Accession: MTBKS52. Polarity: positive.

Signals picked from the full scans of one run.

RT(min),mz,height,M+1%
11.45,223.996,1.1e1,-
11.46,140.952,8.4e0,-
11.46,122.961,3.0e0,-
11.47,596.295,1.0e1,-
11.47,467.110,7.1e0,-
11.48,128.951,3.0e1,-
11.48,130.963,2.8e1,-
11.48,507.269,2.2e1,-
11.48,288.630,1.1e1,-
11.48,601.254,8.1e0,-
11.48,186.961,4.0e1,-
11.48,113.013,1.8e1,-
11.48,101.505,9.1e0,-
11.49,141.957,4.0e1,-
11.49,537.299,3.7e1,-
11.49,115.965,3.2e1,-
11.50,505.260,2.3e1,-
11.51,533.356,9.1e0,-
11.51,287.119,7.9e0,-
11.53,111.519,3.5e1,-
11.53,184.987,3.2e1,-
11.53,597.295,2.7e1,30
11.53,488.242,2.6e1,-
11.53,334.244,1.8e1,-
11.53,158.002,1.4e1,-
11.53,101.009,6.1e0,-
11.53,112.085,5.1e0,-
11.53,145.955,1.1e1,-
11.54,527.230,1.2e1,-
11.54,355.308,7.1e0,-
11.54,124.958,3.0e0,-
11.56,112.520,1.3e1,-
11.56,179.986,4.1e0,-
11.57,186.965,3.7e1,-
11.58,537.284,1.9e1,-
11.58,101.070,1.2e1,-
11.59,102.006,4.1e0,-
11.61,111.521,2.9e1,-
11.61,159.963,1.1e1,-
11.62,100.012,1.0e1,-
11.63,113.016,1.6e1,-
11.63,581.273,6.1e0,-
11.64,130.965,2.4e1,-
11.64,142.998,1.2e1,-
11.64,563.201,7.1e0,-
11.64,281.086,6.1e0,-
11.65,337.267,3.5e1,-
11.65,125.969,1.0e1,-
11.66,471.244,2.3e1,-
11.68,139.989,3.6e1,-
11.68,597.310,1.9e1,-
11.68,454.283,1.4e1,-
11.68,111.982,1.0e1,-
11.68,529.251,1.0e1,-
11.68,137.961,6.1e0,-
11.69,143.957,2.5e1,-
11.69,256.915,6.1e0,-
11.69,529.237,1.2e1,-
11.69,635.198,1.1e1,-
11.69,100.954,6.1e0,-
11.70,128.951,2.7e1,-
11.70,452.243,1.3e1,-
11.72,110.018,3.6e1,-
11.72,100.015,1.4e1,-
11.72,142.996,1.0e1,-
11.72,130.008,7.1e0,-
11.74,130.969,2.3e1,-
11.74,112.515,1.6e1,-
11.74,176.973,5.1e0,-
11.75,522.279,4.0e1,-
11.75,143.962,3.2e1,-
11.75,169.977,1.1e1,-
11.75,186.964,3.6e1,-
11.75,126.969,6.1e0,-
11.75,109.525,4.1e0,-
11.76,117.959,1.4e1,-
11.76,597.294,1.4e1,-
11.76,101.065,7.4e0,-
11.76,109.017,3.0e0,-
11.77,167.987,6.6e0,-
11.77,176.973,5.1e0,-
11.77,111.627,4.1e0,-
11.78,496.333,3.9e1,-
11.78,569.230,6.1e0,-
11.79,158.005,1.3e1,-
11.80,115.969,2.1e1,-
11.80,337.264,2.0e1,-
11.80,165.986,1.3e1,-
11.80,639.149,3.0e0,-
11.81,337.269,2.3e1,-
11.83,145.955,1.6e1,-
11.83,433.252,1.6e1,-
11.83,165.986,1.3e1,-
11.83,101.508,9.1e0,-
11.83,114.020,5.7e0,-
11.83,113.516,4.1e0,-
11.83,143.104,2.0e0,-
11.85,117.964,7.1e0,-
11.85,114.965,5.1e0,-
11.86,111.519,3.7e1,-
11.86,171.986,8.1e0,-
11.86,112.520,2.0e1,-
11.86,598.303,9.1e0,-
11.86,371.275,4.1e0,-
11.87,149.958,6.1e0,-
11.87,478.274,6.1e0,-
11.87,178.988,5.6e0,-
11.87,103.952,4.1e0,-
11.88,528.417,2.3e1,-
11.88,471.245,9.1e0,-
11.88,185.989,6.1e0,-
11.88,459.318,3.0e0,-
11.89,484.380,3.8e1,27
11.89,522.280,3.6e1,-
11.89,528.395,1.7e1,-
11.89,498.396,1.1e1,-
11.90,337.269,1.7e1,-
11.90,281.240,3.0e0,-
11.90,100.069,2.0e0,-
11.91,489.339,2.2e1,-
11.91,145.949,1.8e1,-
11.91,140.954,1.3e1,-
11.91,243.877,1.3e1,-
11.91,597.305,1.6e1,-
11.91,109.514,3.0e0,-
11.91,236.946,3.0e0,-
11.91,100.729,2.0e0,-
11.92,143.959,3.3e1,-
11.92,102.126,9.1e0,-
11.93,379.304,3.8e1,-
11.94,396.340,3.7e1,-
11.94,352.308,1.3e1,-
11.94,434.228,7.1e0,-
11.95,322.297,1.4e1,-
11.96,491.730,3.0e0,-
11.97,143.963,3.1e1,-
11.97,528.404,2.5e1,-
11.97,415.304,2.3e1,26
11.97,130.964,2.2e1,-
11.97,201.970,4.1e0,-
11.97,184.988,3.2e1,-
11.97,140.957,1.4e1,-
11.98,101.072,1.0e1,-
11.98,256.921,8.5e0,-
11.98,171.990,7.1e0,-
11.99,415.217,8.5e0,-
12.00,367.327,1.1e1,-
12.01,112.517,2.2e1,-
12.01,528.413,1.7e1,-
12.02,396.333,3.0e1,-
12.02,433.242,1.5e1,-
12.02,125.969,1.0e1,-
12.02,159.972,8.1e0,-
12.02,100.960,4.1e0,-
12.04,223.992,1.7e1,-
12.04,261.211,7.1e0,-
12.05,142.991,1.1e1,-
12.05,101.079,6.1e0,-
12.07,577.403,4.1e0,-
12.08,241.885,2.7e1,-
12.08,433.238,1.7e1,-
12.09,503.344,5.2e0,-
12.10,241.888,2.0e1,-
12.10,243.885,1.7e1,-
12.10,402.295,1.3e1,-
12.10,507.294,9.1e0,-
12.11,313.908,8.1e0,-
12.11,160.978,3.0e0,-
12.13,130.970,2.5e1,-
12.13,165.981,2.2e1,-
12.13,313.232,1.7e1,-
12.13,556.419,3.0e0,-
12.14,445.311,2.8e1,-
12.14,100.009,1.6e1,-
12.14,101.071,1.5e1,-
12.14,223.988,1.0e1,-
12.14,129.963,3.0e0,-
12.15,440.359,2.7e1,-
12.15,109.019,5.1e0,-
12.15,242.883,5.1e0,-
12.15,204.959,3.1e0,-
12.16,459.334,1.0e1,-
12.16,178.984,6.1e0,-
12.17,579.304,1.8e1,-
12.17,102.034,5.4e0,-
12.17,102.008,3.0e0,-
12.17,620.634,3.0e0,-
12.18,366.326,2.3e1,-
12.18,114.013,9.1e0,-
12.18,467.350,6.1e0,-
12.18,207.018,3.0e0,-
12.18,450.274,2.0e0,-
12.19,393.332,7.1e0,-
12.19,141.001,1.7e1,-
12.19,130.001,3.0e0,-
12.20,142.990,9.1e0,-
12.20,291.891,3.0e0,-
12.21,394.345,1.1e1,-
12.21,178.995,9.1e0,-
12.21,245.876,6.1e0,-
12.22,357.260,3.5e1,-
12.22,113.015,2.4e1,-
12.22,137.965,1.2e1,-
12.22,138.978,8.3e0,-
12.22,546.364,2.0e0,-
12.24,145.953,2.0e1,-
12.24,371.279,1.4e1,-
12.24,101.966,6.1e0,-
12.24,200.988,3.0e0,-
12.24,341.885,3.0e0,-
12.25,241.879,2.0e1,-
12.25,128.949,1.9e1,-
12.25,153.956,9.7e0,-
12.26,568.141,2.0e0,-
12.27,335.263,2.5e1,-
12.27,130.968,2.0e1,-
12.27,579.289,1.6e1,-
12.28,113.964,3.9e1,-
12.28,160.972,3.0e0,-
12.30,100.012,1.4e1,-
12.30,199.984,5.1e0,-
12.30,113.018,2.8e1,-
12.31,277.187,1.2e1,-
12.31,556.442,6.1e0,-
12.33,242.887,9.1e0,-
12.33,341.353,2.0e0,-
12.34,101.505,1.0e1,-
12.34,125.973,5.1e0,-
12.34,151.980,4.1e0,-
12.34,215.900,3.0e0,-
12.35,243.885,1.6e1,-
12.35,148.972,7.1e0,-
12.35,146.976,5.1e0,-
12.35,117.959,1.9e1,-
12.35,137.959,1.0e1,-
12.35,101.008,6.1e0,-
12.36,113.014,2.6e1,-
12.36,433.234,1.2e1,-
12.36,405.253,3.0e0,-
12.37,125.968,1.3e1,-
12.37,145.926,6.1e0,-
12.37,149.019,5.4e0,-
12.38,165.980,1.5e1,-
12.38,416.223,7.1e0,-
12.38,139.021,4.1e0,-
12.38,490.162,2.0e0,-
12.39,156.992,1.5e1,-
12.40,284.911,8.1e0,-
12.40,169.980,8.1e0,-
12.40,114.015,8.1e0,-
12.40,114.082,5.1e0,-
12.40,605.422,3.0e0,-
12.41,115.965,2.7e1,-
12.41,140.955,1.5e1,-
12.41,165.984,1.8e1,-
12.41,128.951,1.6e1,-
12.41,112.968,1.1e1,-
12.41,161.975,5.1e0,-
12.42,512.397,9.1e0,-
12.42,187.978,4.1e0,-
12.43,101.506,1.1e1,-
12.43,102.122,8.1e0,-
12.44,507.270,3.0e0,-
12.45,100.955,7.1e0,-
12.45,434.233,4.1e0,-
12.46,101.067,1.0e1,-
12.46,124.956,8.1e0,-
12.46,140.468,3.0e0,-
12.46,130.965,1.6e1,-
12.46,480.311,9.1e0,-
12.48,241.884,2.4e1,-
12.48,128.954,2.0e1,-
12.48,156.991,1.3e1,-
12.48,495.397,3.0e0,-
12.49,149.023,2.0e1,-
12.49,100.013,1.7e1,-
12.49,137.965,8.5e0,-
12.50,154.983,2.0e1,-
12.50,285.905,3.7e0,-
12.50,394.343,2.0e0,-
12.51,182.965,2.9e1,-
12.51,117.966,1.0e1,-
12.51,114.018,8.1e0,-
12.52,178.987,9.1e0,-
12.52,242.885,7.1e0,-
12.52,165.989,2.1e1,-
12.52,301.149,1.5e1,-
12.53,167.977,3.0e0,-
12.54,184.982,4.0e1,-
12.54,183.966,5.1e0,-
12.54,563.295,2.9e0,-
12.55,141.960,4.0e1,-
12.55,111.682,3.0e0,-
12.56,115.969,2.0e1,-
12.56,102.505,5.1e0,-
12.57,480.296,6.1e0,-
12.57,100.963,5.1e0,-
12.57,682.635,2.0e0,-
12.57,101.505,8.1e0,-
12.57,522.721,2.0e0,-
12.58,148.967,4.0e0,-
12.59,100.012,1.7e1,-
12.59,473.354,1.4e1,-
12.59,117.962,1.2e1,-
12.59,415.219,5.1e0,-
12.59,171.986,5.1e0,-
12.60,137.963,1.4e1,-
12.60,159.965,8.1e0,-
12.60,282.906,4.1e0,-
12.61,130.968,1.6e1,-
12.61,101.008,8.0e0,-
12.61,109.518,3.0e0,-
12.63,522.344,3.6e1,33
12.63,565.198,5.1e0,-
12.63,182.969,3.5e1,-
12.63,110.018,3.4e1,-
12.63,101.069,1.2e1,-
12.63,154.988,9.3e0,-
12.63,111.425,2.0e0,-
12.64,509.270,1.4e1,-
12.64,160.975,5.8e0,-
12.64,496.411,5.1e0,-
12.64,188.983,5.0e0,-
12.65,145.954,2.2e1,-
12.65,149.021,2.2e1,-
12.65,130.968,1.6e1,-
12.65,338.275,1.1e1,-
12.65,258.900,1.0e1,-
12.65,110.521,8.1e0,-
12.65,153.996,6.1e0,-
12.65,482.408,6.1e0,-
12.66,115.965,2.7e1,-
12.66,100.958,1.2e1,-
12.66,393.793,2.0e0,-
12.67,223.988,2.3e1,-
12.67,101.509,8.1e0,-
12.67,119.957,3.0e0,-
12.68,512.424,1.3e1,-
12.68,109.522,4.1e0,-
12.68,224.984,4.1e0,-
12.68,144.003,3.7e0,-
12.68,153.013,3.0e0,-
12.68,153.133,3.0e0,-
12.69,128.951,1.9e1,-
12.69,408.372,7.1e0,-
12.69,112.120,3.0e0,-
12.70,112.517,2.6e1,-
12.70,241.886,2.6e1,-
12.70,111.977,9.0e0,-
12.70,150.026,4.1e0,-
12.70,207.012,3.0e0,-
12.71,335.257,1.4e1,-
12.72,438.366,5.5e0,-
12.73,108.963,6.1e0,-
12.73,532.323,2.0e0,-
12.74,153.953,1.1e1,-
12.74,430.094,2.0e0,-
12.74,416.237,2.0e0,-
12.74,165.989,2.0e1,-
12.75,468.391,2.3e1,-
12.75,154.992,1.5e1,-
12.75,140.952,1.3e1,-
12.75,532.323,2.0e0,-
12.76,100.009,1.6e1,-
12.76,130.964,1.3e1,-
12.78,128.950,2.2e1,-
12.78,142.993,1.3e1,-
12.78,102.126,6.1e0,-
12.78,665.093,3.0e0,-
12.79,117.958,1.4e1,-
12.79,640.162,3.0e0,-
12.79,112.959,8.1e0,-
12.79,110.520,5.1e0,-
12.80,223.993,2.8e1,-
12.80,429.317,2.3e1,-
12.80,156.986,1.1e1,-
12.80,279.233,3.0e0,-
12.81,291.885,5.4e0,-
12.81,112.377,2.0e0,-
12.82,186.985,2.4e1,-
12.82,407.335,1.0e1,-
12.83,141.983,3.1e1,-
12.83,101.005,9.1e0,-
12.83,103.960,4.1e0,-
12.83,336.280,4.1e0,-
12.84,111.980,1.2e1,-
12.85,154.970,1.6e1,-
12.85,149.018,1.2e1,-
12.85,101.010,9.8e0,-
12.86,101.071,1.3e1,-
12.86,158.004,9.1e0,-
12.86,109.962,3.0e0,-
12.87,110.944,2.0e0,-
12.88,125.966,1.2e1,-
12.88,452.376,7.1e0,-
12.88,161.974,6.1e0,-
12.88,111.863,4.1e0,-
12.89,241.883,2.7e1,-
12.89,282.910,7.1e0,-
12.89,239.894,6.1e0,-
